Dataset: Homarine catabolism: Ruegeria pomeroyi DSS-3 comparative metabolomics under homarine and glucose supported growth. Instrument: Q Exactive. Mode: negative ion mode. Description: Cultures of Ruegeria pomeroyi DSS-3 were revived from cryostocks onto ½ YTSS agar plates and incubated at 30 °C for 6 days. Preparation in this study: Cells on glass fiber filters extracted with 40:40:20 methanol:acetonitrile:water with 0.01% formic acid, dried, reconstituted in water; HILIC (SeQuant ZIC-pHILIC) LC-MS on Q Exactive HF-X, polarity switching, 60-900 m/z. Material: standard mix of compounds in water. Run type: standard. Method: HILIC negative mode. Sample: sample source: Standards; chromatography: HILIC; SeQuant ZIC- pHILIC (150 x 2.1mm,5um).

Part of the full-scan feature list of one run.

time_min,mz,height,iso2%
24.49,149.0823,8.0e4,-
24.51,100.0221,9.9e4,-
24.51,140.0092,7.2e4,-
24.51,213.0625,6.9e4,-
24.52,249.0628,9.2e4,-
24.52,73.0395,8.1e4,-
24.52,156.0294,8.0e4,-
24.52,107.0602,7.1e4,-
24.52,250.0944,6.1e4,-
24.54,61.0166,3.2e5,-
24.54,174.0777,7.9e4,-
24.54,89.9797,7.5e4,-
24.54,151.0333,7.3e4,-
24.54,119.0433,6.0e4,-
24.55,121.0285,1.5e5,-
24.57,194.0677,5.9e4,-
24.58,101.9821,9.7e4,-
24.58,206.9519,5.8e4,-
24.60,167.0566,2.3e5,-
24.60,117.0294,1.5e5,-
24.60,109.9984,1.1e5,-
24.60,95.0603,8.8e4,-
24.60,139.0333,8.0e4,-
24.60,136.0394,6.9e4,-
24.60,146.0456,6.1e4,-
24.60,181.0247,5.9e4,-
24.61,87.0188,4.2e5,-
24.61,166.0250,1.9e5,-
24.61,80.0130,1.8e5,-
24.61,152.0344,8.4e4,-
24.61,222.0516,7.8e4,-
24.61,125.0539,7.5e4,-
24.61,66.0337,7.0e4,-
24.61,119.0478,6.8e4,-
24.61,148.0619,6.5e4,-
24.61,208.0360,6.4e4,-
24.61,195.0408,5.9e4,-
24.61,121.0225,5.3e4,-
24.63,102.0266,1.1e5,-
24.63,75.0188,1.0e5,-
24.63,264.0737,8.5e4,-
24.64,224.0674,1.1e5,-
24.64,290.0896,7.7e4,-
24.64,234.0994,7.6e4,-
24.67,112.0141,2.9e5,-
24.67,61.0007,2.9e5,-
24.67,121.0282,1.2e5,-
24.67,197.0562,1.0e5,-
24.67,155.0565,8.9e4,-
24.67,94.0116,7.6e4,-
24.67,215.0679,7.1e4,-
24.67,180.9574,7.0e4,-
24.67,118.0498,6.6e4,-
24.67,294.0847,6.1e4,-
24.69,204.0772,6.6e4,-
24.71,278.0892,6.6e4,-
24.71,61.0257,6.1e4,-
24.72,79.0289,2.7e5,-
24.72,162.0494,5.5e4,-
24.72,144.0404,5.4e4,-
24.74,156.0559,6.6e4,-
24.74,185.0823,5.7e4,-
24.75,251.0787,9.3e4,-
24.75,107.0114,9.0e4,-
24.75,265.0581,6.9e4,-
24.75,184.0621,6.7e4,-
24.75,124.0587,6.7e4,-
24.77,90.0184,1.8e5,-
24.77,151.0140,1.5e5,-
24.77,203.0933,8.0e4,-
24.78,138.0186,2.0e5,-
24.78,103.0137,1.8e5,-
24.78,186.0513,1.1e5,-
24.78,124.0267,8.8e4,-
24.78,110.0368,8.3e4,-
24.78,100.0140,5.9e4,-
24.80,222.0518,8.0e4,-
24.80,151.0334,7.8e4,-
24.81,131.0090,7.2e4,-
24.83,106.0159,1.9e5,-
24.83,99.0552,1.8e5,-
24.84,73.0283,2.7e5,-
24.84,125.0458,9.4e4,-
24.84,171.1383,6.4e4,-
24.86,66.0167,1.4e5,-
24.86,172.9696,7.6e4,-
24.87,144.0293,2.8e5,-
24.87,157.0246,1.5e5,-
24.87,294.0845,7.3e4,-
24.89,139.0139,3.4e5,-
24.89,124.0141,3.0e5,-
24.89,154.0249,2.7e5,-
24.89,99.0269,2.2e5,-
24.89,90.0184,2.2e5,-
24.89,85.0282,1.9e5,-
24.89,106.0161,1.8e5,-
24.89,130.0499,1.1e5,-
24.90,165.0409,3.4e5,-
24.90,130.0135,2.6e5,-
24.90,103.0025,2.5e5,-
24.90,103.0290,9.2e4,-
24.90,152.0093,7.8e4,-
24.92,117.0294,1.7e5,-
24.92,167.0647,1.0e5,-
24.92,250.0946,6.2e4,-
24.95,89.0232,2.1e5,-
